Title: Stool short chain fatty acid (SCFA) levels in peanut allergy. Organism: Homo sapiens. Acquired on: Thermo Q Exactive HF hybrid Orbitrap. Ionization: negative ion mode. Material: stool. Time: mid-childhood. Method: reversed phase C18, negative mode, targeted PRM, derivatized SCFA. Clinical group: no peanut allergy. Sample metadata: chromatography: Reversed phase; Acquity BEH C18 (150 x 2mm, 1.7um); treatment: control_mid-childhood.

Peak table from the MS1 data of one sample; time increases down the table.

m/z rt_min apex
198.9225 8.11 9.7e3
264.9349 8.11 9.5e3
329.9557 8.11 8.7e3
233.9468 8.11 8.0e3
172.8297 8.11 8.0e3
186.9985 8.11 6.5e3
265.8514 8.12 2.6e4
234.7616 8.12 2.1e4
261.8927 8.12 1.2e4
259.8166 8.12 1.1e4
166.9263 8.12 1.0e4
265.9511 8.12 8.9e3
265.0110 8.12 8.3e3
263.0154 8.12 7.3e3
329.0074 8.12 6.0e3
160.9348 8.12 2.4e4
178.0505 8.12 1.3e4
154.9955 8.12 1.3e4
259.9341 8.12 9.3e3
302.8996 8.12 8.5e3
287.0166 8.12 8.3e3
223.0004 8.12 7.7e3
219.8456 8.12 7.5e3
281.0259 8.12 6.9e3
186.8877 8.12 8.7e3
320.9980 8.12 8.7e3
236.7590 8.12 8.1e3
176.8837 8.13 1.1e4
267.1066 8.13 1.0e4
219.0450 8.13 1.0e4
297.1535 8.13 8.4e3
266.9902 8.13 7.5e3
331.9528 8.13 7.1e3
350.8590 8.13 6.7e3
158.0816 8.13 5.7e3
190.8881 8.13 2.0e4
250.8878 8.13 1.3e4
257.0257 8.13 1.1e4
301.0485 8.13 1.0e4
391.0020 8.13 8.5e3
343.8678 8.14 2.1e4
335.0144 8.14 1.7e4
283.9137 8.14 1.7e4
154.9275 8.14 1.0e4
309.8570 8.14 9.7e3
361.9987 8.14 1.8e4
235.9907 8.14 1.7e4
214.9947 8.14 1.5e4
365.8844 8.15 2.7e4
305.0341 8.15 2.5e4
159.8932 8.15 1.7e4
162.0190 8.15 1.4e4
347.0342 8.15 1.1e4
203.0136 8.15 2.2e4
294.9537 8.15 2.0e4
187.0184 8.15 1.5e4
263.1563 8.15 1.3e4
286.9965 8.16 2.9e4
239.0151 8.16 2.6e4
444.1285 8.16 2.4e4
235.8615 8.16 2.1e4
316.1427 8.16 2.0e4
371.1071 8.16 2.0e4
197.0758 8.16 1.8e4
237.0358 8.16 1.7e4
163.9407 8.16 1.3e4
191.0195 8.16 1.0e4
209.1122 8.16 2.4e4
170.9868 8.16 1.8e4
327.0019 8.16 1.8e4
303.0279 8.16 2.1e4
272.1104 8.17 2.7e4
212.9956 8.17 2.6e4
303.0078 8.17 2.6e4
263.0057 8.17 2.5e4
216.8540 8.17 2.4e4
188.8872 8.17 2.3e4
452.9238 8.17 2.7e4
333.0352 8.17 2.4e4
489.2056 8.17 2.3e4
335.0338 8.17 2.2e4
187.0385 8.17 1.9e4
324.9992 8.18 3.0e4
162.0191 8.18 2.6e4
173.0027 8.18 2.2e4
290.0764 8.18 2.0e4
367.0113 8.18 1.8e4
213.0155 8.19 2.7e4
486.1774 8.19 2.6e4
421.8841 8.19 2.4e4
439.0214 8.19 1.8e4
166.9073 8.20 2.0e4
253.0108 8.20 1.9e4
267.0102 8.21 2.1e4
165.0187 8.21 1.7e4
154.9275 8.21 1.3e4
150.9461 8.21 1.1e4
154.9180 8.21 1.0e4
320.9774 8.21 3.0e4
180.8993 8.21 2.4e4
160.9349 8.21 2.3e4
288.9921 8.21 1.5e4
232.9321 8.21 1.3e4
186.9291 8.21 9.9e3
171.8307 8.22 2.4e4
294.1102 8.22 1.7e4
196.9216 8.22 1.7e4
209.9201 8.22 7.8e3
153.9326 8.22 1.7e4
273.9189 8.22 1.7e4
420.8421 8.22 1.5e4
262.9765 8.22 8.3e3
208.9841 8.22 7.5e3
187.0972 8.23 2.1e4
190.8881 8.23 1.9e4
214.9948 8.23 1.6e4
334.9980 8.23 1.6e4
234.9344 8.23 1.0e4
173.0226 8.23 9.7e3
179.0345 8.23 8.8e3
343.9067 8.23 7.6e3
185.0027 8.23 6.7e3
277.8772 8.23 1.5e4
155.8735 8.23 9.8e3
272.8994 8.23 7.7e3
366.0870 8.23 7.3e3
361.0137 8.23 6.4e3
157.0500 8.23 6.1e3
230.7664 8.24 2.6e4
304.9144 8.24 1.2e4
193.9319 8.24 1.1e4
166.9263 8.24 1.1e4
155.9308 8.24 6.0e3
215.1288 8.24 6.0e3
234.7616 8.24 2.1e4
190.9931 8.24 8.2e3
173.0814 8.24 7.8e3
259.8166 8.25 1.7e4
325.8628 8.25 1.3e4
350.8590 8.25 8.6e3
350.0133 8.25 6.6e3
215.0135 8.25 6.4e3
209.9197 8.25 8.3e3
449.0076 8.25 6.3e3
326.1883 8.25 5.5e3
178.0505 8.25 1.4e4
187.8732 8.25 9.8e3
233.9469 8.25 9.4e3
190.9934 8.25 9.0e3
259.9342 8.25 8.8e3
185.0063 8.25 5.8e3
257.9194 8.25 5.7e3
235.8615 8.26 1.5e4
213.8732 8.26 6.4e3
160.9821 8.26 5.8e3
159.1020 8.26 5.5e3
285.0372 8.26 5.5e3
218.9633 8.26 6.2e3
241.8827 8.27 2.2e4
171.1021 8.27 7.7e3
209.9194 8.27 7.3e3
175.9682 8.27 6.5e3
186.9985 8.27 6.2e3
436.8780 8.27 6.1e3
159.9385 8.27 6.1e3
165.8938 8.27 1.5e4
155.8649 8.27 7.6e3
259.8564 8.27 6.0e3
216.9930 8.27 5.7e3
241.8923 8.28 1.6e4
235.9901 8.28 1.5e4
188.9328 8.28 7.8e3
339.9090 8.28 7.8e3
222.8993 8.28 6.2e3
196.8850 8.28 7.0e3
314.8746 8.28 6.9e3
225.9158 8.28 6.8e3
267.8485 8.28 2.2e4
261.8928 8.28 1.1e4
170.9866 8.28 9.4e3
262.8516 8.28 8.0e3
256.8899 8.28 7.5e3
289.9373 8.28 6.2e3
233.9106 8.28 5.7e3
265.8514 8.29 3.0e4
228.1606 8.29 2.7e4
299.0270 8.29 1.9e4
202.9936 8.29 7.6e3
183.0070 8.29 7.1e3
361.8730 8.30 1.2e4
363.0433 8.30 1.0e4
349.9381 8.30 2.2e4
248.0680 8.30 1.4e4
197.0757 8.30 1.3e4
226.9006 8.30 6.0e3
168.0021 8.30 5.7e3
266.9903 8.31 6.6e3
174.9970 8.32 7.2e3
226.9276 8.32 7.0e3
200.9193 8.32 6.8e3
346.9980 8.32 5.6e3
294.1103 8.32 2.4e4
307.1418 8.32 1.1e4
180.8124 8.32 5.9e3
164.0347 8.32 5.7e3
185.0064 8.32 5.7e3
218.9634 8.32 5.6e3
301.0321 8.32 5.5e3
174.9970 8.33 6.8e3
271.0417 8.33 6.5e3
499.0998 8.33 8.3e3
207.0249 8.33 8.1e3
227.0113 8.33 6.0e3
231.0086 8.33 6.0e3
226.9007 8.33 5.8e3
189.8704 8.34 6.0e3
298.8879 8.34 6.7e3
349.1776 8.35 1.7e4
356.8313 8.35 9.3e3
190.9933 8.35 9.3e3
251.8225 8.35 6.1e3
303.1720 8.35 7.6e3
164.8970 8.35 6.8e3
265.9111 8.36 2.0e4
324.0176 8.36 7.3e3
207.0049 8.36 5.6e3
155.9308 8.36 5.5e3
385.9768 8.36 1.3e4
164.9282 8.37 1.1e4
209.9213 8.37 6.8e3
181.0095 8.37 5.9e3
199.8048 8.38 1.4e4
281.0259 8.38 7.5e3
307.8911 8.38 6.4e3
311.0167 8.38 5.9e3
213.1132 8.38 5.7e3
160.9148 8.38 5.7e3
231.0084 8.38 5.4e3
352.1751 8.38 1.7e4
379.1940 8.38 1.4e4
249.0195 8.38 5.9e3
174.9979 8.38 5.9e3
315.1919 8.39 1.5e4
153.8679 8.39 9.5e3
170.9868 8.39 8.7e3
486.1391 8.39 8.0e3
364.8786 8.39 5.5e3
257.9194 8.39 5.9e3
340.0792 8.40 1.7e4
235.9909 8.40 1.5e4
168.9805 8.40 6.3e3
330.0506 8.40 7.4e3
322.1606 8.40 2.2e4
294.0738 8.40 1.1e4
401.0064 8.40 5.7e3
289.9374 8.40 5.5e3
154.9899 8.41 6.0e3
201.1130 8.41 1.3e4
189.8887 8.41 8.4e3
174.9971 8.41 6.5e3
231.0086 8.41 6.2e3
221.8425 8.42 7.7e3
259.8564 8.42 6.4e3
200.9193 8.42 6.3e3
207.8781 8.42 6.3e3
238.0471 8.42 6.7e3
154.8978 8.42 6.2e3
369.0198 8.42 5.8e3
239.0926 8.43 2.0e4
453.0942 8.43 7.8e3
181.0097 8.43 5.6e3
269.0259 8.43 6.2e3
479.2661 8.44 1.2e4
157.0500 8.44 7.1e3
207.9843 8.44 5.9e3
436.8780 8.44 5.5e3
168.8357 8.44 1.2e4
160.9821 8.44 6.2e3
226.8997 8.44 6.1e3
388.1715 8.44 1.5e4
158.8925 8.44 7.4e3
275.9066 8.44 7.2e3
230.9001 8.44 6.1e3
467.2870 8.44 6.1e3
256.8899 8.44 5.8e3
182.9769 8.44 5.7e3
399.9206 8.44 5.5e3
310.9967 8.44 5.5e3
208.0726 8.45 7.7e3
496.1738 8.45 7.3e3
213.8731 8.45 6.4e3
222.8993 8.45 6.4e3
187.0067 8.45 6.3e3
175.9682 8.45 6.4e3
450.1680 8.46 2.2e4
352.0793 8.46 1.1e4
164.9283 8.46 1.1e4
368.0870 8.46 8.1e3
288.9371 8.46 6.9e3
285.0372 8.46 6.5e3
207.8780 8.46 5.8e3
234.0523 8.46 8.7e3
170.9867 8.46 7.2e3
418.0357 8.46 6.2e3
230.9090 8.47 6.9e3
414.0927 8.47 7.5e3
247.0201 8.47 6.2e3
403.8792 8.47 6.9e3
379.0042 8.47 6.4e3
295.0215 8.47 5.7e3
154.9229 8.48 2.0e4
174.9969 8.48 6.3e3
323.9098 8.48 5.7e3
271.0416 8.48 7.5e3
253.0309 8.49 6.2e3
265.1087 8.49 5.6e3
311.0167 8.49 5.6e3
190.9933 8.49 9.5e3
226.9006 8.49 6.9e3
195.0022 8.49 6.3e3
298.8878 8.49 5.5e3
307.1418 8.50 2.6e4
310.1607 8.50 1.2e4
229.9374 8.50 5.9e3
185.0063 8.50 5.7e3
289.9374 8.50 5.6e3
235.0037 8.50 7.2e3
294.1103 8.51 1.1e4
259.8564 8.51 5.6e3
156.8942 8.51 1.1e4
190.9470 8.51 6.4e3
207.9844 8.51 5.6e3
349.1777 8.51 1.1e4
155.0119 8.51 5.5e3
173.8287 8.52 2.5e4
158.0816 8.52 5.5e3
166.9262 8.52 1.2e4
203.8443 8.52 1.1e4
252.1155 8.53 1.5e4
298.1211 8.53 1.4e4
212.9107 8.53 6.6e3
342.8255 8.53 6.2e3
256.9858 8.53 5.6e3
433.8722 8.53 5.5e3
189.8887 8.55 6.3e3
213.8731 8.55 5.8e3
261.0844 8.55 5.7e3
298.8879 8.56 7.1e3
159.9385 8.56 6.1e3
282.9501 8.57 1.5e4
376.9045 8.57 6.1e3
219.8455 8.57 9.2e3
168.9056 8.57 5.8e3
345.0185 8.57 5.6e3
436.8779 8.57 5.5e3
235.9899 8.58 1.4e4
377.0451 8.58 6.9e3
307.8755 8.58 6.1e3
439.8893 8.58 1.3e4
174.9970 8.58 6.2e3
318.8755 8.58 5.7e3
230.9863 8.58 2.9e4
161.9130 8.58 5.8e3
393.0202 8.58 5.5e3
155.8650 8.59 6.0e3
427.0418 8.59 5.8e3
352.9885 8.59 5.6e3
293.8854 8.59 1.4e4
183.0068 8.59 6.3e3
207.8780 8.59 5.8e3
232.9352 8.60 1.3e4
267.9092 8.60 9.7e3
231.0090 8.60 6.6e3
294.0739 8.60 5.8e3
309.8570 8.60 9.7e3
364.8786 8.60 5.9e3
207.0510 8.60 5.8e3
369.0197 8.61 6.2e3
342.8255 8.61 6.0e3
243.9472 8.61 8.7e3
257.0022 8.61 6.7e3
221.8425 8.61 5.9e3
405.0180 8.61 5.7e3
180.9889 8.61 1.5e4
235.9904 8.61 1.4e4
223.2015 8.62 7.7e3
226.9007 8.62 7.6e3
174.9969 8.62 7.1e3
269.0259 8.62 6.1e3
255.0065 8.62 5.5e3
177.0400 8.62 5.5e3
254.8925 8.63 8.6e3
256.8467 8.63 7.2e3
185.0064 8.63 5.6e3
429.8605 8.63 5.5e3
174.9980 8.63 7.3e3
307.8911 8.63 7.1e3
297.8981 8.63 7.0e3
219.9232 8.63 5.7e3
450.1026 8.64 1.3e4
